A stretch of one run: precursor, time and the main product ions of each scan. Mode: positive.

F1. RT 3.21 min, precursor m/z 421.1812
[125.096,4.3], [189.112,3.9], [233.076,100.0], [234.080,2.9], [249.090,2.6], [251.087,5.8], [337.159,2.2], [339.175,2.8], [355.171,2.7], [377.145,2.1], [383.165,28.3], [384.167,3.3], [401.176,15.9], [421.176,3.0]

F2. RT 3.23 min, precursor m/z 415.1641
[209.048,2.1], [227.059,26.2], [245.070,100.0], [246.074,4.6], [263.081,58.3], [264.085,2.8], [268.086,2.0], [415.162,27.5]

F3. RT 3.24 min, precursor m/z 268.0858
[107.049,10.8], [109.065,3.0], [171.033,5.0], [189.043,3.5], [209.048,4.2], [209.080,2.8], [221.095,4.0], [225.093,2.5], [227.059,36.2], [228.062,2.4], [245.070,100.0], [246.074,5.7], [249.090,5.2], [263.081,47.1]

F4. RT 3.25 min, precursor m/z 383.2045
[79.873,4.1], [383.205,100.0]

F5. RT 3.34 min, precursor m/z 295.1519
[107.049,5.6], [123.041,7.2], [173.059,5.5], [207.080,5.3], [221.096,28.0], [225.091,21.8], [237.109,5.9], [249.091,55.3], [250.093,5.0], [253.086,18.7], [267.102,100.0], [268.105,9.9], [277.085,16.1], [295.152,24.2]

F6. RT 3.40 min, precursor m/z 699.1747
[66.990,5.3], [249.044,8.7], [325.076,36.5], [343.085,47.0], [369.065,87.0], [370.070,14.9], [387.076,100.0], [388.075,9.7], [530.299,6.7], [534.497,6.9], [689.101,7.1]

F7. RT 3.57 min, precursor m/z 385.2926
[80.942,1.2], [81.886,0.9], [102.092,1.9], [104.094,1.1], [123.042,1.6], [165.808,1.3], [201.053,1.3], [229.075,1.6], [284.956,1.3], [367.180,2.1], [385.293,100.0]

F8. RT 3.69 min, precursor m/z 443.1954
[90.097,2.1], [96.077,2.1], [160.097,6.1], [185.049,2.5], [223.063,3.4], [239.011,2.1], [241.075,30.0], [259.085,100.0], [260.089,7.5], [277.096,78.5], [278.100,4.9], [302.196,3.3], [443.195,36.0]

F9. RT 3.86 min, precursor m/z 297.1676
[83.086,10.6], [107.049,14.7], [116.047,4.8], [122.122,5.0], [126.091,10.9], [181.084,5.6], [209.079,6.5], [226.092,5.0], [251.107,7.4], [279.157,12.7], [297.168,100.0]

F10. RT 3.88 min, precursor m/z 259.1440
[81.070,5.1], [122.060,9.7], [158.797,5.2], [164.070,4.8], [203.154,5.5], [214.123,10.8], [231.149,68.6], [232.132,9.5], [259.146,100.0]

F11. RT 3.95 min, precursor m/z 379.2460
[350.899,6.5], [379.247,100.0]

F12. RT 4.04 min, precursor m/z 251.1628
[67.055,6.6], [79.054,4.3], [81.034,4.8], [81.070,6.9], [95.086,7.9], [121.065,5.5], [135.081,10.8], [149.097,4.8], [177.128,4.2], [187.148,8.2], [193.083,12.9], [205.160,5.9], [233.153,12.8], [251.163,100.0]

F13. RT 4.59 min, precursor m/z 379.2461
[65.072,3.6], [69.070,3.6], [72.081,4.3], [246.056,4.1], [361.286,8.6], [379.247,100.0]

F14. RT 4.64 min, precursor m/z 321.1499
[50.079,1.8], [109.102,3.0], [115.934,2.3], [123.117,2.4], [290.150,33.3], [291.152,3.4], [303.238,2.9], [321.150,100.0]

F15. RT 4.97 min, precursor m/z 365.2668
[107.140,1.3], [174.932,2.2], [199.847,1.3], [263.893,1.9], [347.256,3.3], [365.267,100.0]

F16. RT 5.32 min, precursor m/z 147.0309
[97.008,4.5], [122.019,6.3], [123.964,12.7], [124.015,100.0], [142.026,11.4], [147.031,3.8]

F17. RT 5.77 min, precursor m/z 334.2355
[50.519,4.8], [71.320,5.4], [82.756,5.2], [82.856,5.1], [84.144,5.6], [98.222,5.6], [295.470,7.0], [334.237,100.0]

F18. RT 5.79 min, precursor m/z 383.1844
[53.908,3.6], [58.897,4.1], [109.102,4.6], [121.062,11.6], [123.042,12.8], [135.079,4.4], [137.058,12.5], [145.892,4.6], [179.069,6.9], [181.082,5.2], [193.084,6.5], [324.274,4.9], [352.198,5.6], [383.183,100.0]

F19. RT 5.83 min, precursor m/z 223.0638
[59.071,45.2], [155.976,53.6], [199.996,100.0], [204.007,68.1]

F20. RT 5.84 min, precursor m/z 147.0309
[64.928,3.3], [97.008,3.0], [105.954,2.3], [119.086,2.6], [122.019,6.1], [123.965,22.4], [124.015,100.0], [142.026,13.8], [147.031,5.2]

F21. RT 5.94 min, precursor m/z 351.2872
[68.096,4.2], [123.042,12.5], [237.109,6.2], [277.136,6.4], [291.156,5.2], [293.138,9.2], [351.288,100.0]

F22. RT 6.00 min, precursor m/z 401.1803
[54.922,18.3], [115.037,100.0], [123.042,31.2], [126.021,18.3], [137.057,21.3], [175.830,19.3], [215.258,18.7], [383.331,32.4]

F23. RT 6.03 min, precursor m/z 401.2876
[90.978,5.6], [95.086,6.6], [114.842,5.9], [115.037,25.6], [116.951,6.0], [123.042,15.8], [251.255,7.4], [344.921,7.1], [401.290,100.0]

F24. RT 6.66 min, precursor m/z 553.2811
[124.104,2.7], [423.252,3.3], [435.218,3.3], [523.275,13.1], [525.288,4.7], [553.281,100.0]

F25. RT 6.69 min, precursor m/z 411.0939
[68.045,4.0], [78.079,4.6], [123.042,7.1], [131.076,4.4], [149.096,15.2], [365.803,4.7], [411.094,100.0]

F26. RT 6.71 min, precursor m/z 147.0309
[64.928,9.7], [97.008,4.4], [105.954,5.5], [119.086,3.7], [122.019,5.4], [123.965,56.6], [124.015,100.0], [130.029,3.0], [142.026,14.4], [147.031,4.6]

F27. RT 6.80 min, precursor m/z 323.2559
[86.964,10.3], [95.086,28.6], [98.945,10.0], [109.101,13.3], [123.041,16.6], [131.143,11.6], [151.054,11.4], [177.090,11.6], [193.084,16.4], [209.079,23.3], [235.130,34.5], [249.883,12.5], [265.104,20.0], [323.256,100.0]

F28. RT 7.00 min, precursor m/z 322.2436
[51.920,2.9], [109.101,4.1], [123.042,6.2], [209.078,6.2], [235.130,6.5], [244.085,4.2], [265.105,11.1], [322.244,100.0]

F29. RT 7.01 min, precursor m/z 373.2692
[68.881,5.7], [73.013,5.5], [92.112,6.3], [171.898,6.0], [283.262,39.9], [284.266,9.7], [373.270,100.0]

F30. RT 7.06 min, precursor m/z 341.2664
[68.081,3.3], [109.101,4.4], [123.042,13.0], [137.058,3.8], [154.813,4.2], [181.084,4.1], [209.079,6.6], [332.300,4.0], [341.267,100.0]

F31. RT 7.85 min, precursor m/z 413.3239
[119.841,4.3], [120.021,4.1], [123.042,14.1], [163.074,4.8], [209.079,7.9], [223.096,5.5], [413.325,100.0]

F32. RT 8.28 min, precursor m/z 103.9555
[58.066,15.3], [62.930,100.0], [85.029,3.3]

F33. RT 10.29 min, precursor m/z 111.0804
[55.055,17.9], [56.905,8.8], [69.045,14.7], [70.040,12.2], [70.066,15.0], [81.071,8.1], [93.070,22.6], [102.948,8.1], [111.081,100.0]

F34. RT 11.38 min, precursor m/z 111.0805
[55.055,17.1], [70.066,10.0], [74.975,6.3], [79.054,6.5], [83.061,7.2], [83.086,11.1], [91.054,7.1], [93.045,7.0], [93.070,22.7], [111.081,100.0]

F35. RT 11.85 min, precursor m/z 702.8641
[90.977,43.8], [158.964,58.0], [196.827,2.2], [226.952,100.0], [226.974,5.3], [294.940,6.3], [326.845,2.7], [362.927,10.0], [626.591,2.9]

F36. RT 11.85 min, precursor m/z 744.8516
[64.978,47.4], [72.004,3.7], [90.977,6.1], [91.865,7.1], [91.870,7.3], [105.885,5.1], [143.174,4.5], [158.964,6.9], [166.915,4.9], [200.952,100.0], [226.952,6.3], [318.706,5.6], [336.929,29.2], [503.956,4.8]

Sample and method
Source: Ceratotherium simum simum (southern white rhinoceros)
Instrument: Q Exactive
Study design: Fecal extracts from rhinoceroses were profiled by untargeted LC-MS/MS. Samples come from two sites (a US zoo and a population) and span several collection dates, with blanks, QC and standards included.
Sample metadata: extract: methanol-water (1:1); latitude and longitude as deposited: 32.88 N, 117.23 W; setting: zoo; sex: female; material: feces; health: healthy; method: C18 reverse phase, positive ESI, Q Exactive
Project: SD Zoo - Rhino fecal samples 2019
Tags: Rhino, fecal
